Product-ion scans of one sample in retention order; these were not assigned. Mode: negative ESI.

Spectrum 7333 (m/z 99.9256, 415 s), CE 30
masses = np.array([83.9310, 99.9256])
heights = np.array([4, 100])

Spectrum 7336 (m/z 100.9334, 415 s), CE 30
masses = np.array([99.9258, 100.9333])
heights = np.array([1, 100])

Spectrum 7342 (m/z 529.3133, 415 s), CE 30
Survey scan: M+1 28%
masses = np.array([80.9652, 100.9332, 116.9282, 125.8735, 200.8582, 433.1903, 433.2621, 434.2637, 435.2630, 529.3201])
heights = np.array([12, 7, 7, 4, 50, 8, 96, 23, 47, 100])

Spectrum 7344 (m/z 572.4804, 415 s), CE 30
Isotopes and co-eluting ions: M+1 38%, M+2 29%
masses = np.array([80.9647, 100.9330, 128.0100, 279.2300, 297.2777, 548.5444])
heights = np.array([75, 100, 77, 80, 87, 77])

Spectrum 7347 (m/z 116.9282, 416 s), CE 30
masses = np.array([99.9256, 116.9283])
heights = np.array([2, 100])

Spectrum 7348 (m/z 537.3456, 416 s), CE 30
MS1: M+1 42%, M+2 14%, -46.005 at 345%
masses = np.array([63.0090, 80.9651, 100.9336, 172.9538, 213.0948, 217.0910, 243.7943, 255.2317, 280.2652, 281.0512, 294.3268, 351.2525, 415.1951, 434.2635, 435.2620])
heights = np.array([7, 11, 27, 22, 24, 16, 8, 11, 9, 25, 8, 25, 9, 30, 100])

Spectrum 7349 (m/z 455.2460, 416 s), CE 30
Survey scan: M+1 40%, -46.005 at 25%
masses = np.array([100.9333])
heights = np.array([100])

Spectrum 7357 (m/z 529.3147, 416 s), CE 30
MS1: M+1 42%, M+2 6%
masses = np.array([80.9651, 100.9330, 116.9284, 197.9910, 200.8587, 235.1191, 419.0143, 433.2615, 434.2636, 435.2636, 508.0856, 529.3213])
heights = np.array([12, 9, 11, 5, 38, 5, 5, 95, 17, 45, 5, 100])

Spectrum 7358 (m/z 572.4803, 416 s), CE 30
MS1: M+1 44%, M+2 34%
masses = np.array([128.0099, 184.0976, 249.8904, 279.2342, 280.2372, 311.2271, 518.2004])
heights = np.array([63, 48, 54, 66, 53, 45, 100])

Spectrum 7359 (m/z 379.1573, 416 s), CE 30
masses = np.array([275.1500, 333.2279, 379.1573])
heights = np.array([9, 100, 3])

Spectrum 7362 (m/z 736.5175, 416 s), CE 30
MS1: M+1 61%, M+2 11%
masses = np.array([116.9283, 200.8584, 736.5169])
heights = np.array([2, 4, 100])

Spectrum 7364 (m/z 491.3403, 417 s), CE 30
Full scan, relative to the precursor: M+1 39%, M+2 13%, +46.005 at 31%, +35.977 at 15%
masses = np.array([125.8727, 297.2803, 434.2643, 435.2619, 436.2626, 437.2608])
heights = np.array([2, 5, 4, 43, 100, 3])

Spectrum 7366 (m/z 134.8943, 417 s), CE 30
masses = np.array([134.8679, 134.8943, 134.9153, 134.9216])
heights = np.array([2, 100, 1, 1])

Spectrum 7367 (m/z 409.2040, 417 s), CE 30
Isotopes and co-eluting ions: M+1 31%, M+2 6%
masses = np.array([75.0085, 78.9589, 84.9384, 99.9256, 100.9334, 116.9283, 120.9194, 152.9954, 168.9706, 216.9147, 347.2034, 351.1592, 365.2141, 373.1847, 391.2080, 409.2043])
heights = np.array([1, 1, 6, 5, 11, 38, 1, 6, 1, 1, 6, 2, 14, 1, 6, 100])

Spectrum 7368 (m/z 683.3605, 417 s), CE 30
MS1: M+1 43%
masses = np.array([75.9247, 75.9306, 76.0419, 100.9333, 116.9285, 128.0102, 255.2328, 267.2314, 267.2666, 337.3463, 382.3698, 383.3498, 426.3921, 438.3942, 439.4037, 683.3606])
heights = np.array([1, 4, 1, 1, 3, 1, 1, 1, 1, 1, 1, 2, 1, 1, 1, 100])

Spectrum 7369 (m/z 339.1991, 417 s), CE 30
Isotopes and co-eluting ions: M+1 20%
masses = np.array([128.8854, 163.1117, 339.1982])
heights = np.array([1, 1, 100])

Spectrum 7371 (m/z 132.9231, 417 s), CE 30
masses = np.array([100.9334, 115.9204, 116.9202, 132.9227])
heights = np.array([22, 100, 2, 42])

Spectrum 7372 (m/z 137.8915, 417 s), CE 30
masses = np.array([136.8913, 137.8914, 138.0189])
heights = np.array([5, 100, 1])

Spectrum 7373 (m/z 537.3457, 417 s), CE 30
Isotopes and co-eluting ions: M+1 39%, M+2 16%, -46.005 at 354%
masses = np.array([59.9240, 69.0569, 80.9650, 100.9336, 129.1285, 156.9587, 172.9538, 176.8532, 183.8579, 211.0217, 213.0957, 217.0918, 281.0518, 281.2649, 351.2535, 415.1964, 434.2640, 435.2610])
heights = np.array([7, 6, 15, 21, 10, 11, 14, 6, 7, 7, 18, 12, 25, 10, 16, 9, 23, 100])

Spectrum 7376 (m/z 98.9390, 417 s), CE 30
masses = np.array([97.9312, 98.9389])
heights = np.array([1, 100])

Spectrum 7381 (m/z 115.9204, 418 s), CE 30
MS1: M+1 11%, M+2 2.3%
masses = np.array([99.9256, 115.9204])
heights = np.array([3, 100])

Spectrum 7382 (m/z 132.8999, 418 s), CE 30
masses = np.array([100.9333, 115.9203, 116.9205, 132.8999])
heights = np.array([22, 100, 3, 74])

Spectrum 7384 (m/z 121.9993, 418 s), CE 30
masses = np.array([41.9985, 121.9994])
heights = np.array([100, 62])

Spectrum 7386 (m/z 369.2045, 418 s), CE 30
masses = np.array([323.3309])
heights = np.array([100])

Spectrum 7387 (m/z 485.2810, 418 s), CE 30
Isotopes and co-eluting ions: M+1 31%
masses = np.array([53.9212, 100.9339, 210.9936, 474.1856, 485.2819])
heights = np.array([3, 1, 1, 1, 100])

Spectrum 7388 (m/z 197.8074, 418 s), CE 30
masses = np.array([160.8416, 162.8387, 197.8075])
heights = np.array([24, 66, 100])

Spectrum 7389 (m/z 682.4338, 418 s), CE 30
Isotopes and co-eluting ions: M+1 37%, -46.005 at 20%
masses = np.array([75.9306, 100.9335, 116.9281, 117.9281, 128.0102, 144.9235, 249.2341, 255.2335, 267.2332, 337.3473, 378.3662, 380.3492, 382.3660, 383.3518, 424.3782, 425.3807, 426.3956, 436.3799, 438.3936, 530.4090, 636.5827, 646.5938])
heights = np.array([39, 69, 100, 22, 13, 28, 10, 20, 36, 12, 9, 12, 10, 63, 13, 16, 45, 11, 42, 20, 15, 14])

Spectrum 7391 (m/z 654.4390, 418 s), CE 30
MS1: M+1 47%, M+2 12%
masses = np.array([116.9282])
heights = np.array([100])

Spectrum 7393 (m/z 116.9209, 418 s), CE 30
masses = np.array([99.9257])
heights = np.array([100])

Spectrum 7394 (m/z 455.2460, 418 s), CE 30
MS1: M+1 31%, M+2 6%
masses = np.array([99.9257, 100.9334, 101.9335])
heights = np.array([3, 100, 41])

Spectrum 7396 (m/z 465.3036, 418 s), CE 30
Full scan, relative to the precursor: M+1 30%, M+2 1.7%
masses = np.array([96.9599, 465.3027])
heights = np.array([8, 100])

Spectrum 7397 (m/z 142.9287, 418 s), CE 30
masses = np.array([98.9389])
heights = np.array([100])

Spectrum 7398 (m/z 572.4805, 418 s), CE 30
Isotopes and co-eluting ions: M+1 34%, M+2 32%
masses = np.array([100.9333, 128.0098, 279.2338, 518.1971])
heights = np.array([64, 100, 57, 91])

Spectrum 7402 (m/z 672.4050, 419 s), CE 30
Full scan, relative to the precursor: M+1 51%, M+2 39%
masses = np.array([100.9334, 101.9334, 102.9633, 116.9282, 117.9282, 134.8946, 152.9954, 255.2323, 264.2565, 309.2133, 327.2908, 433.9696, 626.4457, 626.5698])
heights = np.array([5, 5, 5, 100, 6, 85, 6, 6, 5, 5, 6, 5, 5, 26])

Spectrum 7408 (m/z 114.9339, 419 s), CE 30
masses = np.array([71.0137, 97.9312, 99.9255, 114.9338])
heights = np.array([1, 2, 7, 100])

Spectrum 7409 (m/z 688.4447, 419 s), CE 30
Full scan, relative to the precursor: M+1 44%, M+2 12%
masses = np.array([116.9282, 117.9282, 168.0431])
heights = np.array([100, 2, 3])

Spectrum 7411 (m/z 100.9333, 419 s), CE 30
masses = np.array([99.9257, 100.9333])
heights = np.array([1, 100])

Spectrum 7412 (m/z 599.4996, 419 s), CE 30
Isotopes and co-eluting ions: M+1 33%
masses = np.array([73.0550, 264.7737, 283.2676, 298.2737, 436.2259, 552.4938, 553.5027, 554.5073])
heights = np.array([9, 8, 11, 12, 8, 14, 100, 20])

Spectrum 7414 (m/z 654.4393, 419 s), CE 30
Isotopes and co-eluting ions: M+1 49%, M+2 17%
masses = np.array([116.9283, 117.9284, 118.9260, 356.3249, 610.5671, 618.2021])
heights = np.array([100, 40, 21, 3, 2, 2])

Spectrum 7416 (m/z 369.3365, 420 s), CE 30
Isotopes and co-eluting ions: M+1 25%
masses = np.array([323.3309, 369.3358])
heights = np.array([11, 100])

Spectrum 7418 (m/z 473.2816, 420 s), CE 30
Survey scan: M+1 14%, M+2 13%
masses = np.array([162.8378, 164.8356, 311.2021, 323.2001, 405.2635, 473.2829])
heights = np.array([1, 1, 1, 1, 2, 100])

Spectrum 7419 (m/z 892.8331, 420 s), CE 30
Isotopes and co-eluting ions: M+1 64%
masses = np.array([355.3205, 356.3240])
heights = np.array([100, 4])

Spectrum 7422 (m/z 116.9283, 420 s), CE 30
masses = np.array([99.9256, 116.9283])
heights = np.array([2, 100])

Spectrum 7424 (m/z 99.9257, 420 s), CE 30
masses = np.array([83.9310, 99.9256])
heights = np.array([4, 100])

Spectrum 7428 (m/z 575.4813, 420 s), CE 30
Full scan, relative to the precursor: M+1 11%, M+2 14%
masses = np.array([63.9405, 100.9336, 116.9283, 128.0096, 241.2173, 297.2439, 311.2212, 311.2932, 468.1731, 508.3485, 519.1922])
heights = np.array([68, 79, 58, 92, 62, 60, 100, 49, 51, 72, 49])

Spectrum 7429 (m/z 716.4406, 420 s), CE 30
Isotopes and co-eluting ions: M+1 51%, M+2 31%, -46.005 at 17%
masses = np.array([100.9333, 116.9284, 136.8918, 144.9231, 152.9957, 255.2326, 256.2345, 257.2387, 279.2332, 281.2485, 381.3374, 443.3883, 525.4680, 597.4917, 598.4902, 615.4995, 616.5055, 669.6193, 679.5658, 680.6180, 697.5735, 698.5804])
heights = np.array([100, 11, 6, 41, 13, 67, 21, 7, 10, 17, 6, 6, 5, 9, 7, 9, 5, 7, 11, 51, 13, 12])

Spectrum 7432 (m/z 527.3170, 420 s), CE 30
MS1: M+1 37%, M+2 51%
masses = np.array([62.9719, 76.9526, 100.9335, 116.9892, 134.8947, 271.7871, 314.9636, 319.7348, 433.2619, 433.3378, 434.2619, 442.9230, 527.3188])
heights = np.array([2, 5, 6, 2, 5, 3, 2, 2, 100, 4, 6, 3, 20])

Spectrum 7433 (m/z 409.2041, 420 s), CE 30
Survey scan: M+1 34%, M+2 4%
masses = np.array([84.9386, 85.9386, 99.9258, 100.9259, 100.9334, 101.9330, 116.9282, 117.9282, 150.0710, 152.9958, 227.2893, 348.2068, 351.1661, 352.1675, 365.2138, 366.2160, 374.1809, 392.1954, 409.2040])
heights = np.array([23, 9, 11, 6, 28, 14, 100, 36, 3, 7, 3, 17, 4, 3, 7, 39, 4, 22, 35])

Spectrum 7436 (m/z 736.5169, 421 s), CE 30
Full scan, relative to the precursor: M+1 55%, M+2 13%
masses = np.array([116.9283, 200.8584, 736.5153])
heights = np.array([2, 3, 100])

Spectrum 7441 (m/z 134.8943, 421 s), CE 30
masses = np.array([134.8661, 134.8943, 134.9217])
heights = np.array([2, 100, 1])

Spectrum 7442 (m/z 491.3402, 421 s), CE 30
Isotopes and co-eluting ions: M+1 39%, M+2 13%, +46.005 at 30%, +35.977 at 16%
masses = np.array([433.2610, 434.2634])
heights = np.array([100, 4])

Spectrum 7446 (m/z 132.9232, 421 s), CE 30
masses = np.array([100.9333, 115.9204, 116.9202, 132.9227])
heights = np.array([23, 100, 3, 43])

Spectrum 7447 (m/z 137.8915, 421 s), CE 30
masses = np.array([136.8916, 137.8914, 138.0187])
heights = np.array([5, 100, 1])

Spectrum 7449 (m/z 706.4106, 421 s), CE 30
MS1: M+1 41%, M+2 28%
masses = np.array([116.9285, 134.8944, 255.2326])
heights = np.array([8, 100, 2])

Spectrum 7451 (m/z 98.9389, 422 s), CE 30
masses = np.array([97.9311, 98.9389])
heights = np.array([1, 100])

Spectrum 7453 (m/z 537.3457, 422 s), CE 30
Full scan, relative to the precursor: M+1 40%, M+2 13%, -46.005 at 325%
masses = np.array([100.9333, 116.9285, 127.9241, 144.9231, 237.2216, 238.2248, 254.2488, 255.2319, 256.2362, 263.2370, 264.2414, 280.2643, 281.2679, 296.2575, 433.2618, 434.2623, 488.4833, 489.4866, 504.4767, 505.4829, 506.4919, 507.5006])
heights = np.array([8, 2, 4, 3, 29, 6, 14, 7, 3, 12, 3, 56, 15, 8, 100, 4, 5, 4, 7, 4, 9, 8])

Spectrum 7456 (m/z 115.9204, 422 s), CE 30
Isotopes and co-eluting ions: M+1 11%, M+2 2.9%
masses = np.array([99.9256, 115.9204])
heights = np.array([3, 100])

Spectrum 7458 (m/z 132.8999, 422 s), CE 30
masses = np.array([100.9334, 115.9204, 116.9202, 132.8999])
heights = np.array([23, 100, 3, 86])

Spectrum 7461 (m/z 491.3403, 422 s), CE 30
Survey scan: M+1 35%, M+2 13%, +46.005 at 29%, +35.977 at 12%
masses = np.array([434.2638, 435.2604, 436.2623])
heights = np.array([20, 100, 3])

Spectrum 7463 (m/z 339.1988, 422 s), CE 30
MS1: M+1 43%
masses = np.array([55.9195, 163.1122, 339.1981])
heights = np.array([1, 2, 100])

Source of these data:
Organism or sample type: Mus musculus
Acquired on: Thermo Orbitrap Exploris 120
Preparation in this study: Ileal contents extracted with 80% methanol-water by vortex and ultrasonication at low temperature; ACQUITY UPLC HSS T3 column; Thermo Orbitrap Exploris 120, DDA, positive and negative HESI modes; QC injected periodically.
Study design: Young mice were gavaged with sodium fluoride at low or high dose or with saline for 8 weeks to test how fluoride affects the intestinal barrier and gut microbiota. Ileal contents were profiled by untargeted metabolomics to link metabolite changes to barrier and cytoskeleton effects.
Sample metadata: time: 8 weeks; strain: C57BL/6J; extract: 80% methanol-water; treatment: sodium fluoride (gavage); dose: 12 mg/kg; material: ileal contents
Dataset: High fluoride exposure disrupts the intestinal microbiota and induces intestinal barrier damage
